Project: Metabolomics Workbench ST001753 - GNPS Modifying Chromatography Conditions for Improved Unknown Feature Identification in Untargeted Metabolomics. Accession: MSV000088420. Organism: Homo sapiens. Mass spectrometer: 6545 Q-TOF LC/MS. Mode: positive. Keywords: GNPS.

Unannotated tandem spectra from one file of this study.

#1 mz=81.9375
79.0548 (999), 42.0337 (646), 67.0424 (295), 79.0895 (37)

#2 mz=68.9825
42.0353 (999), 55.9340 (258), 44.4868 (90), 42.0599 (40)

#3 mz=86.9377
69.9338 (999), 70.9421 (519), 55.9337 (262), 44.0502 (229), 44.9915 (115), 53.9383 (114), 42.9672 (106), 57.9308 (92)

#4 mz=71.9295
44.0500 (999), 42.0339 (411), 56.0509 (249), 71.9297 (200), 55.9362 (194), 57.0578 (102), 70.0649 (79), 55.0532 (63)

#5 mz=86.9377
69.9338 (999), 70.9409 (837), 53.9394 (540), 42.9666 (365), 59.0675 (342), 58.9397 (340), 56.9433 (232), 41.9583 (145), 58.9611 (119), 40.9693 (89), 43.0344 (75), 54.9351 (36)

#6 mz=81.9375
49.9463 (999)

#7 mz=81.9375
67.0421 (999), 41.0393 (775), 53.0387 (444), 55.9339 (369)

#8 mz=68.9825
49.9877 (999), 42.0347 (958), 40.9870 (813), 40.4944 (547), 41.0388 (429), 68.9847 (42), 50.0209 (42)

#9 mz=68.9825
42.0342 (999), 65.9632 (487), 43.0180 (221)

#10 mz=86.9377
69.9343 (999), 70.9413 (356), 53.9389 (315), 44.0481 (291), 42.9658 (270), 57.9335 (244), 56.9427 (193), 55.9343 (166), 40.9687 (65), 58.9889 (34)

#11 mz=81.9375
67.0416 (999), 53.9397 (506), 40.9868 (362), 41.0398 (333), 67.0715 (33)

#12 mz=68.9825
40.0264 (999), 40.4950 (912), 65.9654 (869), 43.0417 (711), 41.0382 (706), 42.0330 (568), 65.9880 (66)

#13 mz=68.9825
42.0341 (999), 41.0392 (817), 52.9399 (321), 68.9857 (77)

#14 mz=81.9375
67.0415 (999), 49.9466 (644), 53.9388 (166), 67.0689 (61), 67.0837 (38)

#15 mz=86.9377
70.9421 (999), 69.9340 (599), 42.9666 (188), 58.0639 (112), 40.9704 (106), 55.9339 (93), 58.9394 (61), 53.9392 (32)

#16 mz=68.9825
42.0336 (999), 65.9659 (304)

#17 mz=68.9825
42.0343 (999), 52.9387 (742)

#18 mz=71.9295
44.0500 (999), 42.0346 (273), 55.0549 (199), 71.9303 (187), 70.0658 (134), 57.0584 (113), 55.9345 (72), 56.0498 (61), 53.0396 (54)

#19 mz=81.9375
67.0410 (999), 70.9413 (232)

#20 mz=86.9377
69.9330 (999), 53.9391 (311), 58.9604 (304), 42.9663 (251), 70.9414 (200), 43.0174 (198), 86.9373 (140), 57.9325 (92), 40.9700 (58), 70.9801 (40)

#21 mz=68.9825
42.0335 (999), 52.9401 (115), 42.3243 (59)

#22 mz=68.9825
42.0338 (999), 40.0153 (312)

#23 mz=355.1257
323.0973 (999), 279.1128 (327), 249.0738 (192), 336.7975 (177), 107.0865 (172), 295.0190 (163), 135.8677 (134), 318.9220 (122), 220.8049 (114), 337.1100 (106), 337.8833 (106), 336.8484 (96), 277.0351 (85), 281.7898 (81), 264.7964 (79), 118.9947 (68), 324.0972 (65), 300.8822 (50), 218.8712 (46), 328.9098 (45), 97.1013 (33)

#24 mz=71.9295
44.0502 (999), 71.9291 (777), 55.9349 (590), 57.0576 (400), 55.9562 (297), 56.0500 (189), 42.0334 (165), 55.0541 (165), 70.0638 (151), 40.0808 (43)

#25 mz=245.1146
170.8683 (999), 171.8543 (863), 56.9645 (546), 184.8713 (365), 127.0523 (364), 162.9137 (248), 185.0923 (191), 168.9008 (185), 127.8725 (151), 178.9164 (147), 155.8539 (142), 200.9195 (125), 213.8629 (83), 115.9568 (70), 127.0754 (44)

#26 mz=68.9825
41.0390 (999), 65.9651 (246), 42.0359 (190)

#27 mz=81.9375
54.0348 (999)

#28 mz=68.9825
40.4946 (999), 42.0335 (841), 65.9638 (608), 52.9389 (207), 40.5114 (141)

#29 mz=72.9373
55.9347 (999), 72.9372 (999), 45.0344 (108)

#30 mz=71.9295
44.0497 (999), 55.9344 (504), 57.0580 (403), 71.9297 (307), 41.2401 (211), 55.0530 (124), 63.4810 (68), 55.9549 (47)

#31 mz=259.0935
164.8727 (999), 259.0925 (585), 184.8623 (566), 165.8697 (489), 180.8679 (380), 120.8803 (284), 171.8827 (260), 152.8721 (212), 156.9545 (196), 181.0258 (193), 221.1079 (178), 154.8739 (121), 241.8818 (116), 131.0690 (116), 169.8709 (98), 212.1076 (94), 51.9401 (78), 165.8147 (56), 182.8965 (52), 84.9609 (50), 241.0657 (49), 243.8221 (31)

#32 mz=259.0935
184.8606 (999), 164.8730 (787), 180.8635 (659), 210.8758 (537), 136.8700 (477), 56.9645 (450), 222.9375 (402), 184.8788 (390), 213.0753 (344), 128.0582 (330), 259.0945 (322), 138.8814 (318), 84.9374 (301), 120.8807 (221), 185.8581 (215), 96.9362 (202), 185.8898 (141), 139.9005 (102), 123.1160 (61), 194.9015 (60), 57.0684 (51), 184.9149 (46), 173.8638 (43), 171.0825 (43)

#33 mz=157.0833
96.9374 (999), 52.9483 (541), 74.9318 (369), 67.9352 (361), 59.0508 (289), 69.0188 (275), 98.0693 (274), 51.9405 (244), 83.9301 (230), 138.9773 (154), 56.9659 (135), 94.9458 (127), 97.9360 (72), 84.9399 (69), 92.9625 (66), 68.9811 (64), 108.9673 (49), 53.9485 (47), 61.0390 (32)

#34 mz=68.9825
42.0348 (999), 41.0393 (818), 66.9410 (325), 53.9407 (61), 52.9383 (52)

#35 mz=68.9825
42.0337 (999), 65.9644 (887), 41.0389 (507), 41.0022 (72), 42.2067 (53), 65.9908 (47)

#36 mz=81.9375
67.0415 (999)

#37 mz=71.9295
44.0497 (999), 56.0499 (980), 55.0548 (838), 71.9292 (647), 57.0577 (586), 55.9569 (424), 42.0337 (329), 44.0135 (268), 42.0638 (106), 53.0393 (56)

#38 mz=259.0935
184.8604 (999), 180.8667 (844), 185.8598 (563), 141.0471 (411), 213.0757 (373), 84.9350 (348), 194.8782 (292), 164.8731 (282), 240.8846 (281), 96.9359 (249), 55.9343 (222), 127.8607 (222), 137.8877 (218), 165.8750 (190), 140.9592 (180), 259.0938 (173), 214.7998 (171), 119.0817 (168), 157.0345 (157), 239.0070 (145), 168.8657 (131), 51.9396 (123), 140.9110 (118), 212.8777 (110), 136.8800 (97), 196.8632 (77), 129.8779 (69), 198.9372 (64), 213.8223 (61), 177.9643 (46), 180.9268 (35), 169.8701 (33), 185.8992 (30)

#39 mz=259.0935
180.8656 (999), 198.9409 (604), 213.0719 (585), 259.0938 (548), 240.8841 (406), 182.8610 (355), 201.0144 (354), 197.8697 (345), 169.0844 (340), 136.8782 (293), 120.8813 (290), 164.8753 (279), 185.8627 (228), 184.8618 (222), 166.8845 (216), 51.9396 (197), 240.8302 (168), 221.8730 (144), 168.8680 (142), 129.0544 (139), 58.0640 (110), 129.8775 (108), 171.8474 (101), 212.9405 (96), 214.0767 (94), 173.8642 (79), 139.8634 (77), 168.8874 (66), 85.0169 (60), 183.9289 (52), 169.8797 (48), 135.8658 (42), 241.9444 (34), 198.9923 (33), 150.1247 (31)

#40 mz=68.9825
42.0335 (999), 68.9794 (535), 54.9373 (499), 42.0643 (36)
